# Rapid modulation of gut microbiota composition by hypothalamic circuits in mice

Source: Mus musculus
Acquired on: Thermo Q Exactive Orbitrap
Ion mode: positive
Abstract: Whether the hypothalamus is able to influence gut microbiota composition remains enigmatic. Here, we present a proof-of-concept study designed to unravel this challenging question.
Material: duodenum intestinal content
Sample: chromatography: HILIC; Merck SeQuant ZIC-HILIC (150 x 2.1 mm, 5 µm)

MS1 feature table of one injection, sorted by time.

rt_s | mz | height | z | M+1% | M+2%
1381 | 230.915 | 4.8e4 | - | - | -
1384 | 114.062 | 1.5e5 | - | - | -
1384 | 90.977 | 1.3e5 | - | - | -
1384 | 142.948 | 7.2e4 | - | - | -
1384 | 396.310 | 3.9e4 | - | - | -
1384 | 123.100 | 3.7e4 | - | - | -
1384 | 96.922 | 3.7e4 | - | - | -
1387 | 61.040 | 2.9e5 | - | - | -
1387 | 142.939 | 4.1e4 | - | - | -
1391 | 175.954 | 8.1e4 | - | - | -
1391 | 135.003 | 6.9e4 | - | - | -
1394 | 79.990 | 5.5e5 | - | - | -
1394 | 293.896 | 4.4e4 | - | - | -
1397 | 114.069 | 3.2e5 | - | - | -
1397 | 81.047 | 2.3e5 | - | - | -
1397 | 158.964 | 8.7e4 | - | - | -
1397 | 286.692 | 7.3e4 | - | - | -
1397 | 250.903 | 5.6e4 | - | - | -
1413 | 79.990 | 5.4e5 | - | - | -
1416 | 75.092 | 1.9e5 | - | - | -
1416 | 114.073 | 4.6e4 | - | - | -
1429 | 199.001 | 2.1e5 | - | - | -
1429 | 139.988 | 2.0e5 | - | - | -
1432 | 150.058 | 1.8e6 | - | - | -
1432 | 76.039 | 1.6e6 | - | - | -
1432 | 139.119 | 1.4e6 | - | - | -
1432 | 120.081 | 8.9e5 | - | - | -
1432 | 184.986 | 5.4e5 | - | - | -
1432 | 72.081 | 4.5e5 | 1 | 4 | -
1432 | 156.072 | 4.1e5 | - | - | -
1432 | 94.062 | 2.3e5 | - | - | -
1432 | 186.981 | 2.0e5 | - | - | -
1432 | 133.032 | 1.3e5 | - | - | -
1432 | 200.997 | 9.1e4 | - | - | -
1432 | 181.014 | 8.7e4 | - | - | -
1432 | 141.983 | 7.7e4 | - | - | -
1432 | 79.043 | 7.1e4 | - | - | -
1432 | 152.054 | 6.9e4 | - | - | -
1432 | 138.116 | 5.9e4 | - | - | -
1432 | 121.069 | 5.7e4 | - | - | -
1432 | 92.059 | 5.5e4 | - | - | -
1436 | 146.081 | 1.1e6 | - | - | -
1436 | 104.071 | 1.1e6 | - | - | -
1436 | 130.159 | 7.0e5 | - | - | -
1436 | 162.076 | 3.5e5 | - | - | -
1436 | 176.113 | 3.5e5 | - | - | -
1436 | 180.087 | 2.2e5 | - | - | -
1436 | 177.102 | 2.0e5 | - | - | -
1436 | 89.107 | 1.2e5 | - | - | -
1436 | 160.076 | 1.1e5 | - | - | -
1436 | 114.099 | 5.1e4 | - | - | -
1436 | 114.035 | 4.3e4 | - | - | -
1445 | 226.012 | 1.9e5 | - | - | -
1445 | 243.002 | 7.9e4 | - | - | -
1445 | 228.007 | 7.5e4 | - | - | -
1448 | 74.060 | 8.7e5 | - | - | -
1448 | 88.076 | 8.6e5 | - | - | -
1448 | 130.159 | 8.4e5 | - | - | -
1448 | 82.048 | 5.7e5 | - | - | -
1448 | 141.113 | 4.4e5 | - | - | -
1448 | 201.976 | 1.7e5 | - | - | -
1448 | 81.042 | 1.1e5 | - | - | -
1448 | 203.971 | 6.3e4 | - | - | -
1448 | 215.984 | 5.7e4 | - | - | -
1448 | 131.533 | 4.6e4 | - | - | -
1448 | 183.010 | 3.7e4 | - | - | -
1448 | 244.997 | 3.6e4 | - | - | -
1452 | 114.063 | 1.3e5 | - | - | -
1452 | 635.544 | 4.4e4 | - | - | -
1458 | 83.063 | 2.7e5 | - | - | -
1458 | 278.694 | 7.8e4 | - | - | -
1461 | 76.039 | 7.0e5 | - | - | -
1464 | 104.071 | 6.7e5 | - | - | -
1471 | 76.039 | 6.9e5 | - | - | -
1474 | 83.081 | 1.4e5 | - | - | -
1474 | 225.207 | 9.2e4 | - | - | -
1481 | 141.113 | 4.1e5 | - | - | -
1490 | 83.041 | 1.1e5 | - | - | -
1503 | 74.096 | 1.8e6 | - | - | -
1503 | 151.061 | 1.5e6 | - | - | -
1503 | 104.071 | 1.2e6 | - | - | -
1503 | 150.058 | 8.8e5 | - | - | -
1503 | 76.039 | 8.2e5 | - | - | -
1506 | 79.990 | 5.0e5 | - | - | -
1506 | 195.993 | 4.6e4 | - | - | -
1510 | 83.063 | 4.1e5 | - | - | -
1513 | 226.936 | 4.8e4 | - | - | -
1525 | 116.071 | 1.2e6 | - | - | -
1525 | 130.159 | 7.2e5 | - | - | -
1525 | 218.981 | 4.0e4 | - | - | -
1529 | 83.040 | 1.5e5 | - | - | -
1545 | 74.096 | 1.4e6 | - | - | -
1545 | 83.081 | 1.3e5 | - | - | -
1548 | 141.958 | 7.6e4 | - | - | -
1551 | 116.071 | 1.5e6 | - | - | -
1551 | 104.071 | 1.4e6 | - | - | -
1551 | 76.039 | 7.9e5 | - | - | -
1551 | 126.055 | 3.6e5 | - | - | -
1551 | 110.060 | 1.3e5 | - | - | -
1551 | 199.917 | 4.4e4 | - | - | -
1551 | 142.097 | 3.6e4 | - | - | -
1554 | 130.159 | 7.4e5 | - | - | -
1554 | 79.990 | 4.8e5 | - | - | -
1554 | 141.113 | 4.1e5 | - | - | -
1554 | 277.922 | 1.0e5 | - | - | -
1554 | 114.070 | 9.9e4 | - | - | -
1554 | 269.107 | 7.0e4 | - | - | -
1558 | 182.985 | 1.2e6 | - | - | -
1558 | 96.064 | 3.7e5 | - | - | -
1558 | 224.012 | 1.6e5 | - | - | -
1558 | 639.574 | 3.8e4 | - | - | -
1570 | 104.071 | 1.5e6 | - | - | -
1570 | 81.042 | 1.1e5 | - | - | -
1580 | 130.159 | 7.5e5 | - | - | -
1580 | 60.081 | 3.0e5 | - | - | -
1580 | 241.002 | 1.5e5 | - | - | -
1580 | 293.896 | 7.4e4 | - | - | -
1580 | 183.989 | 7.0e4 | - | - | -
1580 | 166.072 | 4.2e4 | - | - | -
1583 | 74.096 | 1.2e6 | - | - | -
1583 | 88.076 | 5.4e5 | - | - | -
1583 | 74.060 | 5.2e5 | - | - | -
1583 | 192.944 | 3.7e5 | - | - | -
1583 | 114.070 | 8.9e4 | - | - | -
1586 | 81.042 | 1.1e5 | - | - | -
1590 | 83.058 | 4.0e5 | - | - | -
1599 | 97.063 | 5.1e4 | - | - | -
1602 | 137.046 | 1.0e6 | - | - | -
1602 | 130.159 | 6.3e5 | - | - | -
1602 | 83.040 | 1.9e5 | - | - | -
1602 | 240.944 | 6.0e4 | - | - | -
1602 | 114.072 | 4.1e4 | - | - | -
1606 | 96.064 | 4.1e5 | - | - | -
1606 | 114.063 | 7.5e4 | - | - | -
1609 | 107.967 | 1.7e6 | - | - | -
1609 | 148.993 | 7.6e5 | 1 | 3 | -
1609 | 88.076 | 5.3e5 | - | - | -
1609 | 79.990 | 5.2e5 | - | - | -
1609 | 108.068 | 5.0e5 | - | - | -
1609 | 66.034 | 2.6e5 | - | - | -
1609 | 208.918 | 1.9e5 | - | - | -
1609 | 110.060 | 9.9e4 | - | - | -
1609 | 250.903 | 9.0e4 | - | - | -
1609 | 425.337 | 6.6e4 | - | - | -
1609 | 247.847 | 5.5e4 | - | - | -
1609 | 125.939 | 4.9e4 | - | - | -
1612 | 83.081 | 1.8e5 | - | - | -
1612 | 95.063 | 5.4e4 | - | - | -
1615 | 81.064 | 6.0e4 | - | - | -
1622 | 94.053 | 5.3e5 | - | - | -
1622 | 108.068 | 5.2e5 | - | - | -
1622 | 172.956 | 2.0e5 | - | - | -
1622 | 180.990 | 9.3e4 | - | - | -
1622 | 138.995 | 9.0e4 | - | - | -
1622 | 82.053 | 8.4e4 | - | - | -
1622 | 211.952 | 4.9e4 | - | - | -
1622 | 266.877 | 4.6e4 | - | - | -
1622 | 224.892 | 4.2e4 | - | - | -
1622 | 141.048 | 4.0e4 | - | - | -
1622 | 257.934 | 3.8e4 | - | - | -
1622 | 81.049 | 3.7e4 | - | - | -
1625 | 79.990 | 4.5e5 | - | - | -
1625 | 223.884 | 4.4e4 | - | - | -
1628 | 83.080 | 2.1e5 | - | - | -
1628 | 81.042 | 1.3e5 | - | - | -
1628 | 110.060 | 9.3e4 | - | - | -
1628 | 167.922 | 6.7e4 | - | - | -
1631 | 96.064 | 4.4e5 | - | - | -
1634 | 115.070 | 4.8e5 | - | - | -
1634 | 79.990 | 4.6e5 | - | - | -
1634 | 88.039 | 4.2e5 | - | - | -
1634 | 60.081 | 2.9e5 | - | - | -
1634 | 199.975 | 2.6e5 | - | - | -
1634 | 165.925 | 2.1e5 | - | - | -
1634 | 215.979 | 7.7e4 | - | - | -
1634 | 181.899 | 6.5e4 | - | - | -
1634 | 189.888 | 5.0e4 | - | - | -
1634 | 134.966 | 3.8e4 | - | - | -
1638 | 108.068 | 5.6e5 | - | - | -
1638 | 76.039 | 5.2e5 | - | - | -
1638 | 81.047 | 1.5e5 | - | - | -
1638 | 83.081 | 1.3e5 | - | - | -
1638 | 81.025 | 6.3e4 | - | - | -
1638 | 95.064 | 6.2e4 | - | - | -
1638 | 164.967 | 5.0e4 | - | - | -
1644 | 390.300 | 3.7e4 | - | - | -
1647 | 130.159 | 6.8e5 | - | - | -
1647 | 213.983 | 2.5e5 | - | - | -
1647 | 230.915 | 1.7e5 | - | - | -
1647 | 232.912 | 1.0e5 | - | - | -
1647 | 82.053 | 7.0e4 | - | - | -
1651 | 84.057 | 5.9e5 | - | - | -
1654 | 107.967 | 1.5e6 | - | - | -
1654 | 60.045 | 4.0e5 | - | - | -
1654 | 249.844 | 4.3e4 | - | - | -
1657 | 84.081 | 1.4e6 | - | - | -
1660 | 83.041 | 1.7e5 | - | - | -
1663 | 74.060 | 4.3e5 | - | - | -
1663 | 83.080 | 2.3e5 | - | - | -
1663 | 81.026 | 4.9e4 | - | - | -
1666 | 82.048 | 8.5e5 | - | - | -
1666 | 108.068 | 5.9e5 | - | - | -
1666 | 61.040 | 3.6e5 | - | - | -
1666 | 174.953 | 7.5e4 | - | - | -
1676 | 130.159 | 6.8e5 | - | - | -
1679 | 116.071 | 1.3e6 | - | - | -
1679 | 114.070 | 6.0e4 | - | - | -
1683 | 82.053 | 7.8e4 | - | - | -
1686 | 67.042 | 4.0e5 | - | - | -
1689 | 130.086 | 1.7e6 | - | - | -
1689 | 105.042 | 1.7e6 | - | - | -
1689 | 82.048 | 8.2e5 | - | - | -
1689 | 94.053 | 5.4e5 | - | - | -
1695 | 83.058 | 5.1e5 | - | - | -
1695 | 114.062 | 6.4e4 | - | - | -
1699 | 96.064 | 4.7e5 | - | - | -
1699 | 88.076 | 4.5e5 | - | - | -
1699 | 110.020 | 1.8e5 | - | - | -
1699 | 84.044 | 9.6e4 | - | - | -
1699 | 114.063 | 6.6e4 | - | - | -
1702 | 60.045 | 5.6e5 | - | - | -
1702 | 72.081 | 4.8e5 | - | - | -
1702 | 83.040 | 2.7e5 | - | - | -
1705 | 108.068 | 5.9e5 | - | - | -
1705 | 76.039 | 3.8e5 | - | - | -
1705 | 74.060 | 3.3e5 | - | - | -
1705 | 96.057 | 6.6e4 | - | - | -
1705 | 154.061 | 4.2e4 | - | - | -
1708 | 74.096 | 8.1e5 | - | - | -
1708 | 102.091 | 8.0e5 | - | - | -
1708 | 83.081 | 3.0e5 | - | - | -
1708 | 60.081 | 3.0e5 | 1 | 9 | -
1711 | 83.071 | 4.9e4 | - | - | -
1718 | 104.071 | 7.4e5 | - | - | -
1718 | 74.060 | 3.3e5 | - | - | -
1718 | 220.977 | 4.1e4 | - | - | -
1721 | 116.071 | 1.3e6 | - | - | -
1721 | 82.048 | 7.5e5 | - | - | -
1721 | 130.159 | 6.7e5 | - | - | -
1721 | 108.068 | 5.7e5 | - | - | -
1721 | 76.039 | 4.0e5 | - | - | -
1721 | 225.959 | 1.2e5 | - | - | -
1721 | 108.057 | 1.1e5 | - | - | -
1721 | 227.956 | 8.6e4 | - | - | -
1724 | 60.045 | 7.0e5 | 1 | 4 | -
1727 | 81.065 | 5.1e4 | - | - | -
1731 | 137.046 | 7.4e5 | - | - | -
1734 | 116.071 | 1.4e6 | - | - | -
1734 | 74.096 | 8.1e5 | - | - | -
1734 | 104.071 | 7.0e5 | - | - | -
1734 | 62.060 | 2.3e5 | - | - | -
1734 | 84.044 | 1.4e5 | - | - | -
1734 | 186.930 | 1.2e5 | - | - | -
1737 | 355.284 | 4.8e4 | - | - | -
1743 | 83.063 | 7.5e5 | - | - | -
1743 | 123.055 | 6.6e5 | - | - | -
1743 | 184.933 | 1.8e5 | - | - | -
1743 | 369.351 | 7.6e4 | 1 | 30 | -
1743 | 114.071 | 5.8e4 | - | - | -
1746 | 84.058 | 8.7e5 | - | - | -
1746 | 74.096 | 7.8e5 | - | - | -
1746 | 82.048 | 7.0e5 | - | - | -
1746 | 198.907 | 6.2e4 | - | - | -
1746 | 113.034 | 4.8e4 | - | - | -
1750 | 61.040 | 5.1e5 | - | - | -
1750 | 83.081 | 3.2e5 | - | - | -
1753 | 102.091 | 1.0e6 | - | - | -
1753 | 84.057 | 9.4e5 | - | - | -
1753 | 60.045 | 7.6e5 | - | - | -
1753 | 115.070 | 4.3e5 | - | - | -
1753 | 130.050 | 2.7e5 | - | - | -
1753 | 85.084 | 2.2e5 | - | - | -
1753 | 145.050 | 3.7e4 | - | - | -
1756 | 66.034 | 2.0e5 | - | - | -
1756 | 196.910 | 5.7e4 | - | - | -
1759 | 83.063 | 7.5e5 | - | - | -
1759 | 280.263 | 6.7e4 | - | - | -
1759 | 256.263 | 6.0e4 | - | - | -
1762 | 83.040 | 3.7e5 | - | - | -
1762 | 83.067 | 9.5e4 | - | - | -
1762 | 758.568 | 6.8e4 | - | - | -
1762 | 103.095 | 6.1e4 | - | - | -
1762 | 782.567 | 5.4e4 | - | - | -
1762 | 140.071 | 5.1e4 | - | - | -
1762 | 786.599 | 4.6e4 | - | - | -
1766 | 151.061 | 1.6e6 | - | - | -
1766 | 88.076 | 4.9e5 | - | - | -
1766 | 79.990 | 3.7e5 | - | - | -
1766 | 101.071 | 1.0e5 | - | - | -
1766 | 83.072 | 4.7e4 | - | - | -
1766 | 83.074 | 3.6e4 | - | - | -
1769 | 83.080 | 2.8e5 | - | - | -
1775 | 105.042 | 1.4e6 | - | - | -
1775 | 83.039 | 2.0e5 | - | - | -
1775 | 82.053 | 7.9e4 | - | - | -
1778 | 116.071 | 1.5e6 | - | - | -
1778 | 83.063 | 4.9e5 | - | - | -
1778 | 67.042 | 4.0e5 | - | - | -
1778 | 76.039 | 4.0e5 | - | - | -
1778 | 74.060 | 3.5e5 | - | - | -
1778 | 409.314 | 5.9e4 | - | - | -
1782 | 108.068 | 6.1e5 | - | - | -
1785 | 108.057 | 1.0e5 | - | - | -
1791 | 82.048 | 7.5e5 | - | - | -
1791 | 130.159 | 6.9e5 | - | - | -
1791 | 88.076 | 4.9e5 | - | - | -
1794 | 81.065 | 4.7e4 | - | - | -
1798 | 84.044 | 9.8e4 | - | - | -
1804 | 81.047 | 1.3e5 | - | - | -
1804 | 114.071 | 5.8e4 | - | - | -
1808 | 116.071 | 1.5e6 | - | - | -
1811 | 108.068 | 5.8e5 | - | - | -
1811 | 94.053 | 4.3e5 | - | - | -
1811 | 114.070 | 4.9e4 | - | - | -
1814 | 74.096 | 8.0e5 | - | - | -
1814 | 137.046 | 6.3e5 | - | - | -
1814 | 79.990 | 4.2e5 | - | - | -
1814 | 76.039 | 3.8e5 | - | - | -
1814 | 60.081 | 3.2e5 | - | - | -
1814 | 74.060 | 3.0e5 | - | - | -
1814 | 82.053 | 8.4e4 | - | - | -
1814 | 123.100 | 3.6e4 | - | - | -
1824 | 83.040 | 1.5e5 | - | - | -
1824 | 140.070 | 3.9e4 | - | - | -
1827 | 82.053 | 6.8e4 | - | - | -
1830 | 74.096 | 7.5e5 | - | - | -
1834 | 60.081 | 2.8e5 | - | - | -
1837 | 83.058 | 4.9e5 | - | - | -
1837 | 83.065 | 1.2e5 | - | - | -
1837 | 83.056 | 8.0e4 | - | - | -
1837 | 114.062 | 5.4e4 | - | - | -
1840 | 84.044 | 8.9e4 | - | - | -
1847 | 74.096 | 8.7e5 | - | - | -
1850 | 116.071 | 1.6e6 | - | - | -
1850 | 130.159 | 8.2e5 | - | - | -
1850 | 137.046 | 6.2e5 | - | - | -
1850 | 108.068 | 6.1e5 | - | - | -
1850 | 76.039 | 3.8e5 | - | - | -
1850 | 74.060 | 3.1e5 | - | - | -
1853 | 96.064 | 4.1e5 | - | - | -
1860 | 61.040 | 2.5e5 | - | - | -
1863 | 84.081 | 1.6e6 | - | - | -
1863 | 123.055 | 4.6e5 | - | - | -
1863 | 81.026 | 4.1e4 | - | - | -
1866 | 151.061 | 1.6e6 | - | - | -
1866 | 94.053 | 4.2e5 | - | - | -
1866 | 60.081 | 3.1e5 | - | - | -
1866 | 74.060 | 2.9e5 | - | - | -
1869 | 72.081 | 6.7e5 | - | - | -
1869 | 104.071 | 6.5e5 | - | - | -
1869 | 62.060 | 2.1e5 | - | - | -
1869 | 114.070 | 5.1e4 | - | - | -
1869 | 90.094 | 4.0e4 | - | - | -
1876 | 82.053 | 7.6e4 | - | - | -
1879 | 130.159 | 9.5e5 | - | - | -
1879 | 76.039 | 4.0e5 | - | - | -
1879 | 74.060 | 3.1e5 | - | - | -
1882 | 137.046 | 6.0e5 | - | - | -
1882 | 152.071 | 9.9e4 | - | - | -
1882 | 114.070 | 5.3e4 | - | - | -
1885 | 83.081 | 1.7e5 | - | - | -
1889 | 84.081 | 1.5e6 | - | - | -
1889 | 123.055 | 4.2e5 | - | - | -
1889 | 79.990 | 3.8e5 | - | - | -
1889 | 61.040 | 2.5e5 | - | - | -
1892 | 108.057 | 9.1e4 | - | - | -
1895 | 84.044 | 1.0e5 | - | - | -
1902 | 108.068 | 5.9e5 | - | - | -
1902 | 60.081 | 3.1e5 | - | - | -
1902 | 74.060 | 2.6e5 | - | - | -
1908 | 79.990 | 4.3e5 | - | - | -
1911 | 151.061 | 1.6e6 | - | - | -
1918 | 74.096 | 9.5e5 | - | - | -
1918 | 88.076 | 6.2e5 | - | - | -
1921 | 114.062 | 5.2e4 | - | - | -
1927 | 83.081 | 1.6e5 | - | - | -
1931 | 84.081 | 1.6e6 | - | - | -
1931 | 140.071 | 4.8e4 | - | - | -
1934 | 88.076 | 5.8e5 | - | - | -
1934 | 79.990 | 4.1e5 | - | - | -
1934 | 62.060 | 2.1e5 | - | - | -
1934 | 90.094 | 3.7e4 | - | - | -
1937 | 74.096 | 9.5e5 | - | - | -
1937 | 108.068 | 6.1e5 | - | - | -
1937 | 137.046 | 5.8e5 | - | - | -
1937 | 123.055 | 4.7e5 | - | - | -
1937 | 94.053 | 4.7e5 | - | - | -
1937 | 74.060 | 3.2e5 | - | - | -
1937 | 61.040 | 2.7e5 | - | - | -
1937 | 84.044 | 1.1e5 | - | - | -
1937 | 348.310 | 3.6e4 | - | - | -
1940 | 83.081 | 1.8e5 | - | - | -
1940 | 108.057 | 1.0e5 | - | - | -
1947 | 74.096 | 8.8e5 | - | - | -
1967 | 84.044 | 1.2e5 | - | - | -
1970 | 94.053 | 4.1e5 | - | - | -
